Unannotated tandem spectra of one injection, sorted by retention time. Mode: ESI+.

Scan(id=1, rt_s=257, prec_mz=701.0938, msms=[(355.0434,999),(333.0617,377),(356.0445,226),(391.0192,80),(334.0649,70),(357.0446,67),(311.0815,59),(133.0845,50),(373.0616,45),(335.0634,34),(243.1564,30),(513.0792,28),(344.3972,27),(357.0921,23),(291.3405,22),(394.0022,22),(309.1854,21),(408.0383,21),(312.0794,21),(89.0612,20),(424.9880,20),(665.1122,20),(275.7564,20),(475.1025,20),(177.7827,19),(334.9123,19),(524.5802,19),(665.1787,19),(393.0116,19),(409.0146,19),(627.2219,19),(295.6828,18),(144.0818,18),(219.1174,17),(353.4202,17),(663.0886,17)])

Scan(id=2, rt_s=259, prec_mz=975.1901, msms=[(355.0439,999),(356.0467,226),(333.0597,107),(357.0446,64),(665.1210,23),(373.0556,23),(358.0415,20),(334.0695,18),(661.1247,15),(662.0886,15),(330.3116,14),(659.1146,14),(223.1011,12),(687.0975,12),(150.1626,12),(311.0927,12),(249.9579,12),(246.2662,12),(356.1615,12),(275.9084,11),(406.1533,11),(301.8989,11),(654.6083,11),(358.4114,11),(335.0647,10),(354.8494,10),(661.0931,10),(228.7633,10),(313.0776,10),(689.1028,10)])

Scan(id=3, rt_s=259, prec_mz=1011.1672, msms=[(333.0626,999),(355.0418,767),(665.1138,599),(391.0219,355),(687.0909,169),(356.0439,164),(660.1049,157),(666.1226,148),(697.0946,142),(334.0621,138),(681.0691,127),(661.0944,122),(703.1124,105),(701.0988,95),(533.8868,90),(665.1892,89),(667.1163,89),(313.0741,88),(393.0128,88),(350.9879,85),(683.0743,85),(549.5388,83),(373.0600,82),(357.0520,80),(344.9916,79),(353.9178,78),(392.0268,78),(699.5739,78),(499.8952,77),(403.0224,75),(697.0357,75),(698.0770,75),(867.0634,74),(884.1338,74),(659.2704,73),(184.1309,70)])

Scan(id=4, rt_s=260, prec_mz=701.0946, msms=[(355.0433,999),(333.0629,418),(356.0503,152),(357.0381,103),(335.0551,57),(659.0969,51),(334.0616,46),(385.0497,42),(373.0594,39),(372.9902,38),(286.1622,35),(67.8945,34),(177.1128,32),(359.0446,31),(357.1148,31),(670.0997,30),(60.9453,30),(479.2715,29),(176.1801,28),(253.0917,27),(356.0938,27),(311.0900,26),(359.3384,26),(496.9793,26),(518.0038,26),(133.0851,26),(371.0271,26),(643.2145,26),(355.6550,25),(569.0770,25),(683.0628,25),(320.9635,25),(407.0512,25),(662.1626,25),(370.0169,24),(333.1358,24)])

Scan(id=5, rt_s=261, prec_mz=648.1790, msms=[(333.0618,999),(337.1042,527),(335.0578,346),(338.1068,189),(334.0679,103),(339.1129,98),(336.0654,84),(334.1200,83),(350.9956,81),(75.0654,78),(336.9902,78),(426.9977,74),(261.9247,73),(117.0921,70),(308.8223,70),(437.0349,70),(601.0989,68),(305.8739,67),(370.7671,67),(421.0020,67),(593.0549,67),(517.0002,63),(385.0495,62),(260.9476,61),(426.0011,61),(467.9073,61),(356.4355,59),(464.1780,59),(187.0804,58),(338.1765,58),(242.1905,55),(311.8761,55),(409.0352,55),(298.1288,54),(470.9136,53),(507.8115,53)])

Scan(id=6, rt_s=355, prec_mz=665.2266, msms=[(352.0940,999),(353.0976,230),(336.1200,157),(354.0935,97),(121.0462,48),(320.9350,48),(314.2923,47),(355.0934,46),(509.0437,45),(342.1175,44),(159.0101,43),(598.1873,43),(355.2780,42),(313.1304,41),(351.1108,41),(219.0841,41),(333.1539,41),(179.2302,39),(232.0887,39),(283.1771,39),(337.1185,39),(406.0691,39),(132.9934,38),(526.0703,38),(508.1964,37),(352.7069,35),(124.8640,33),(408.0625,33),(442.1318,33),(281.0035,32),(362.6925,31),(624.0597,31),(408.1227,31),(416.0969,31),(342.9748,30),(158.9625,29)])

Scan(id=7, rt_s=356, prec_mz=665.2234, msms=[(352.0927,999),(354.0903,208),(353.0964,142),(336.1186,134),(337.1289,68),(304.8348,67),(355.0908,64),(352.1700,59),(268.0923,53),(295.0096,52),(408.1425,52),(460.1772,51),(215.2143,50),(145.8745,48),(307.1960,48),(351.9081,46),(230.1393,45),(356.1047,43),(621.0386,39),(527.4067,38),(548.1273,38),(334.2830,37),(296.8974,36),(335.8295,36),(344.0799,36),(406.3453,36),(608.3363,36),(108.0930,35),(328.9255,35),(351.7553,35),(416.9851,35),(549.1424,35),(560.1866,35),(507.0136,34),(479.9590,32),(649.3846,31)])

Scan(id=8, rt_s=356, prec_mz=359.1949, msms=[(268.0951,999),(269.0976,348),(276.0885,215),(184.1128,187),(334.0985,131),(328.1003,112),(286.1063,109),(316.0730,80),(85.9557,68),(247.0965,67),(203.9598,65),(240.0686,65),(172.9756,62),(266.1916,62),(130.9312,60),(182.1535,59),(172.9050,57),(291.1267,57),(306.1030,57),(342.1100,57),(105.0355,56),(240.1125,52),(80.9478,49),(294.1070,48),(106.0402,47),(346.0888,46),(188.7860,45),(270.1049,44),(303.9989,43),(212.1087,42),(185.1221,41),(241.1069,40),(173.0854,39),(268.2941,39),(214.1192,38),(267.9466,38)])

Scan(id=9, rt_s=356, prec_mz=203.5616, msms=[(184.1133,999),(164.9860,485),(176.9381,470),(100.9963,463),(135.0784,463),(128.0668,456),(142.0796,420),(105.9174,413),(156.0782,405),(133.0415,362),(162.0627,268)])

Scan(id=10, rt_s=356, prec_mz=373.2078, msms=[(268.0952,999),(286.1051,224),(270.0945,144),(185.1167,124),(314.0208,117),(269.1031,113),(312.0793,111),(253.1390,107),(212.1082,98),(268.2518,98),(338.0810,94),(240.1094,92),(256.8658,90),(139.9386,86),(336.1174,86),(180.8038,84),(322.0932,80),(81.0354,77),(172.1061,77),(286.1508,73),(334.0904,73),(270.9250,71),(80.9478,65),(248.9530,65),(176.0613,52),(338.7209,50),(119.0229,46)])

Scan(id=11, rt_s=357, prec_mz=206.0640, msms=[(184.1108,999),(159.0049,442),(96.1142,435),(122.0894,367),(185.1192,367),(127.0076,353),(144.0411,353),(127.0322,299)])

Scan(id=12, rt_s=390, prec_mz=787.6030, msms=[(184.0719,999),(185.0751,261),(124.9974,142),(605.5413,139),(86.0111,130),(140.0682,130),(496.8602,126),(164.9940,115),(184.0987,115),(127.0819,112),(666.4945,112),(522.1797,110),(629.9092,110),(378.2264,108),(132.0142,103),(162.0478,103),(631.3419,103),(455.0028,101),(565.9283,99),(134.9978,97),(603.5324,97),(629.7096,97),(726.5630,97),(579.5344,94),(787.6047,94),(197.1225,92),(542.4993,92),(314.1552,90),(299.1630,88),(384.2075,86),(549.1481,86),(784.5872,86),(98.9809,85),(430.1183,85),(606.5457,85),(598.5090,83)])

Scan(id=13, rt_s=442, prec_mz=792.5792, msms=[(184.0720,999),(606.5598,175),(134.0178,123),(337.1095,119),(603.5361,116),(111.1212,110),(551.2036,100),(337.2701,96),(725.5693,96),(339.2734,95),(185.0815,92),(587.5378,92),(350.9878,90),(168.0618,88),(534.1989,88),(604.9204,88),(605.5549,88),(258.9537,87),(408.9744,87),(167.9845,85),(355.3062,83),(405.9088,83),(524.0294,83),(550.5970,83),(605.8301,83),(735.5302,83),(135.0092,82),(671.3865,82),(159.9791,80),(302.1786,78),(428.2643,77),(610.5365,77),(733.5159,77),(315.0080,74),(604.5354,74),(464.9530,72)])

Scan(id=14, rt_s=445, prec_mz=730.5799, msms=[(184.0732,999),(587.5297,116),(337.2702,105),(72.8754,100),(86.0978,99),(410.7498,97),(114.1530,93),(338.2826,93),(104.0235,89),(125.0046,88),(339.2815,88),(121.1054,83),(542.5020,83),(137.8234,78),(396.8964,78),(354.3144,76),(363.0602,75),(175.1514,74),(376.8783,74),(586.5333,74),(371.2189,72),(478.3150,71),(544.5021,71),(135.0925,68),(251.2389,68),(146.9914,67),(226.0565,67),(185.0764,64),(543.5071,64),(443.0565,62),(95.0843,60),(163.1411,59),(471.2416,59),(351.0590,58),(671.4595,57),(327.9569,55)])

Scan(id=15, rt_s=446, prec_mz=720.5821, msms=[(184.0736,999),(159.9191,150),(268.8811,134),(362.8217,134),(168.0383,132),(86.0997,130),(546.2405,130),(274.1219,126),(183.8777,124),(637.4004,124),(93.0675,113),(364.2560,113),(718.5622,113),(546.6681,105),(100.0319,103),(337.1320,102),(580.5447,100),(135.1041,98),(397.7683,98),(145.9973,96),(587.0193,96),(308.2952,94),(502.5063,94),(185.0792,92),(312.8706,92),(330.2651,92),(340.0254,92),(361.2716,92),(489.5363,90),(439.2197,87),(628.8470,87),(583.5229,85),(308.8819,83),(542.4760,83),(540.4669,81),(569.1915,81)])

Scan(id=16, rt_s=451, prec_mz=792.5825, msms=[(184.0730,999),(185.0750,303),(135.0025,227),(346.9888,210),(589.5362,174),(792.5759,172),(136.0740,165),(651.5510,165),(643.0087,155),(183.7887,153),(653.5455,153),(776.5731,146),(124.1344,140),(303.9545,140),(146.9779,138),(287.1993,131),(605.5374,131),(725.5626,129),(256.8217,125),(339.2882,125),(727.5800,125),(341.3059,123),(726.6098,123),(676.0988,119),(735.5489,119),(337.2780,117),(654.5583,117),(186.0788,112),(610.5376,112),(467.9162,110),(344.8665,108),(522.4888,108),(543.4935,106),(487.7259,104),(773.1809,104),(140.9023,102)])

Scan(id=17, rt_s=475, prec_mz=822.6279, msms=[(184.0732,999),(736.5293,175),(118.0858,162),(584.8007,160),(344.2169,144),(458.0609,138),(366.1347,135),(698.5759,135),(768.5513,135),(340.2965,133),(599.4819,131),(186.0784,125),(93.1308,122),(459.1252,122),(487.9891,122),(574.4821,122),(756.5565,120),(359.9985,118),(725.5312,118),(301.0121,116),(185.0770,114),(708.4909,114),(820.5089,114),(443.0272,111),(799.4854,111),(387.3036,109),(651.5354,107),(382.7515,105),(759.5365,103),(810.6534,103),(195.0069,98),(314.1058,98),(765.5744,98),(820.6057,98),(314.9943,96),(523.8071,96)])

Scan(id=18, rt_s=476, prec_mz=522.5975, msms=[(522.5955,999),(184.0718,264),(85.0313,236),(391.8669,170),(114.0596,144),(135.0209,137),(270.3155,132),(305.7940,130),(263.1327,127),(91.0742,125),(279.9784,125),(332.9547,125),(519.1043,125),(512.3506,122),(134.9998,120),(285.0236,118),(184.2147,115),(417.3188,115),(239.9959,104),(340.2929,104),(473.1942,92),(518.9005,85),(453.3167,82),(229.0132,78),(393.1666,78),(177.0125,73),(268.2881,66),(203.1348,54)])

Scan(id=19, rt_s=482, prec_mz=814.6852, msms=[(184.0733,999),(124.9982,128),(207.9954,124),(274.1004,103),(339.2800,90),(185.1035,71),(666.4979,69),(733.5707,69),(284.9162,63),(760.5741,62),(194.9820,57),(297.1823,57),(135.0070,56),(217.0734,56),(628.5154,56),(124.8285,55),(173.1328,55),(275.0870,55),(340.2965,55),(629.5349,55),(758.5273,54),(474.3711,53),(660.9821,53),(185.0730,52),(810.6308,51),(134.0249,50),(292.1014,50),(721.5064,50),(760.4754,50),(300.8052,49),(384.7571,49),(491.2662,49),(756.7522,49),(591.3570,48),(146.0741,47),(216.0028,47)])

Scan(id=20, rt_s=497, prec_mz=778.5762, msms=[(184.0724,999),(599.5051,377),(185.0791,311),(387.2856,307),(146.9839,296),(164.0073,240),(388.2878,227),(591.5212,204),(339.2939,191),(604.5371,182),(731.4884,167),(339.0837,163),(723.4915,163),(132.0986,148),(635.5895,144),(418.3260,141),(341.3130,135),(391.3000,135),(773.6392,133),(264.2430,131),(316.2409,131),(467.3528,131),(603.9143,131),(121.1032,129),(573.4968,129),(774.5551,129),(105.0703,126),(597.5122,126),(133.1036,124),(186.0770,124),(600.5031,124),(419.3069,122),(254.1366,120),(312.3150,120),(363.2950,120),(577.5139,120)])

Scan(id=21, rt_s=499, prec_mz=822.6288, msms=[(184.0733,999),(782.5501,127),(146.9837,116),(819.6013,116),(341.3056,103),(561.8871,101),(766.5822,98),(275.0869,96),(674.0992,96),(97.1050,95),(820.6339,95),(764.5706,93),(350.3255,92),(185.0749,90),(306.2007,90),(528.8784,90),(550.5275,88),(270.9810,84),(425.8738,84),(731.4990,84),(323.2935,82),(636.5369,82),(761.5790,82),(820.5390,80),(339.3107,79),(340.2817,79),(340.7917,77),(488.2787,77),(609.9380,75),(617.6061,74),(727.0325,74),(820.4992,72),(249.1510,71),(329.1318,71),(320.2268,69),(583.5081,69)])

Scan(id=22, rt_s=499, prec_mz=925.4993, msms=[(922.0107,999),(923.0083,448),(808.5734,299),(325.2193,198),(922.0946,185),(245.2815,166),(725.5557,166),(223.1161,161),(176.0641,153),(529.9350,151),(807.5883,148),(86.0978,146),(384.0748,141),(184.0744,136),(708.0493,136),(785.6618,136),(284.0912,131),(338.2654,131),(782.5585,131),(783.5699,131),(146.9799,129),(337.2683,129),(814.4781,129),(444.1785,126),(781.5828,126),(827.4417,126),(140.0634,121),(390.1058,121),(741.8205,119),(809.5784,119),(921.7109,119),(695.3428,116),(776.8826,116),(627.5361,114),(921.7653,114),(157.0435,111)])

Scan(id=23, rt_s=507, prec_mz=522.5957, msms=[(522.5949,999),(271.3214,55),(291.1169,45),(184.0744,44),(221.8944,44),(176.0641,43),(476.0783,42),(346.2409,34),(240.7817,33),(455.4437,32),(242.9272,32),(321.3804,32),(185.0817,31),(348.3562,30),(517.3165,30),(168.0388,30),(514.7380,29),(364.1934,28),(354.8945,28),(517.5019,26),(519.2670,26),(415.4323,25),(483.0174,25),(270.3073,24),(520.3004,22),(469.9347,20),(405.4527,19),(459.4445,15),(475.1895,15)])

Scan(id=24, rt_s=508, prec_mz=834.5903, msms=[(184.0711,999),(834.5938,300),(146.9817,296),(208.0017,225),(109.1041,208),(320.9173,187),(831.5427,181),(792.6255,178),(708.5079,175),(180.0403,172),(148.1234,166),(764.5646,166),(185.0817,160),(270.9810,160),(324.2020,160),(574.4247,160),(205.1200,154),(96.9171,151),(528.8829,151),(782.5556,151),(289.0211,148),(306.9804,148),(447.3537,148),(773.5229,148),(780.2828,148),(288.0014,145),(651.5217,145),(172.2236,142),(362.2385,142),(504.3410,142),(626.5107,142),(162.9549,139),(774.3414,139),(508.9318,136),(672.6548,136),(293.9832,133)])

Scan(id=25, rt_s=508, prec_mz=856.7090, msms=[(184.0728,999),(185.0736,239),(854.6899,124),(504.3445,121),(254.0510,116),(734.3029,110),(796.5929,110),(783.5545,107),(322.8611,103),(283.0274,95),(264.2688,94),(86.0997,92),(853.6849,89),(445.0419,85),(184.1553,82),(695.0912,82),(725.5585,82),(68.0272,80),(577.5067,79),(649.5172,79),(769.6058,79),(797.5071,79),(578.5151,77),(138.0778,76),(814.5745,76),(146.9837,74),(723.5061,74),(104.1086,73),(799.6030,73),(840.5710,73),(447.7215,71),(751.5656,71),(592.5900,68),(740.5811,68),(792.5704,68),(505.9718,67)])

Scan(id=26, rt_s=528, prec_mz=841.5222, msms=[(184.0742,999),(783.5710,497),(146.9813,419),(782.5726,344),(727.5879,318),(599.5079,234),(667.4888,219),(684.7062,211),(86.0997,208),(184.1024,199),(526.3079,188),(736.4109,179),(736.8264,179),(510.9162,176),(586.5134,170),(125.1330,162),(659.6437,162),(511.7703,159),(551.4890,159),(666.4830,159),(705.4548,156),(216.9329,153),(577.5223,153),(721.5117,150),(723.4944,144),(816.5959,144),(784.5927,141),(256.0703,136),(339.2952,136),(462.4024,136),(217.1935,130),(341.3205,130),(649.5124,130),(653.5545,130),(695.6629,130),(837.6152,130)])

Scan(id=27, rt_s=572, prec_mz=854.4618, msms=[(184.0735,999),(305.9821,285),(854.4538,183),(306.9795,101),(550.5078,72),(754.5286,72),(673.5092,71),(146.9814,63),(795.6055,61),(783.5731,60),(674.5409,60),(794.5660,54),(797.5000,53),(852.6840,52),(792.5848,46),(387.2949,45),(724.5913,45),(782.5626,44),(610.5280,43),(86.0960,42),(851.4656,42),(186.0747,42),(59.9639,41),(651.5461,41),(724.4896,41),(192.1252,40),(796.5170,40),(796.5771,40),(599.4925,39),(652.5287,39),(185.0902,38),(706.3427,38),(798.5180,38),(695.4642,37),(851.5469,37),(625.5416,36)])

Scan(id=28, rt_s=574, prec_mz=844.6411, msms=[(184.0732,999),(842.5986,359),(787.5960,262),(783.5278,215),(146.9820,207),(780.5526,202),(782.5490,186),(657.5134,180),(781.5574,155),(732.5475,151),(841.5757,149),(781.5128,147),(785.5520,146),(784.5302,142),(754.5416,135),(578.5484,122),(283.9978,116),(388.2820,116),(185.0753,115),(459.2612,115),(830.4485,113),(467.2580,111),(835.6618,111),(808.5962,109),(721.4679,107),(787.5486,104),(220.8886,98),(489.0432,98),(330.1239,93),(786.5991,93),(320.1485,91),(566.5664,91),(842.6643,91),(476.3038,89),(773.4730,89),(550.3268,87)])

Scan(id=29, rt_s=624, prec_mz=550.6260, msms=[(550.6235,999),(104.0111,133),(504.2196,131),(198.8562,126),(344.7807,126),(135.0044,120),(345.0392,118),(161.0242,116),(321.9361,116),(335.2140,108),(239.2138,104),(282.2742,102),(210.0459,100),(431.2394,100),(299.2998,98),(264.0551,96),(169.1303,94),(298.3479,92),(302.8595,92),(332.9213,92),(447.2330,92),(256.9134,90),(295.9082,90),(496.2212,90),(508.5454,90),(160.0293,86),(162.9927,84),(233.0252,84),(337.0920,82),(266.9899,80),(296.2568,80),(158.0263,79),(216.9207,77),(415.1643,77),(437.2293,77),(241.9673,75)])

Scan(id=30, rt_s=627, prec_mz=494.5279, msms=[(494.5292,999),(162.9957,287),(215.9913,129),(284.2993,129),(270.3076,127),(70.9034,124),(228.7667,122),(242.2525,113),(165.1218,111),(165.0069,108),(238.1334,108),(439.2573,108),(126.0264,100),(210.1444,100),(274.2307,100),(166.1528,99),(326.3571,99),(170.2030,95),(458.3124,95),(209.0910,93),(124.0879,91),(158.0293,91),(90.9757,90),(298.9737,90),(256.2518,88),(202.9027,86),(195.9660,81),(327.8204,81),(353.1071,81),(270.2749,79),(370.0405,79),(132.9799,77),(409.0597,77),(436.1547,77),(479.5329,77),(212.2360,75)])

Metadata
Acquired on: maXis
Preparation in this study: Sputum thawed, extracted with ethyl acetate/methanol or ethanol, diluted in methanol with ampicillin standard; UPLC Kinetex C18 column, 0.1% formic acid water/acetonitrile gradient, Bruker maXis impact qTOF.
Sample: method: C18 reversed-phase, positive ESI, maXis qTOF; run type: pooled QC
Title: Cross Sectional CF Sputum Samples
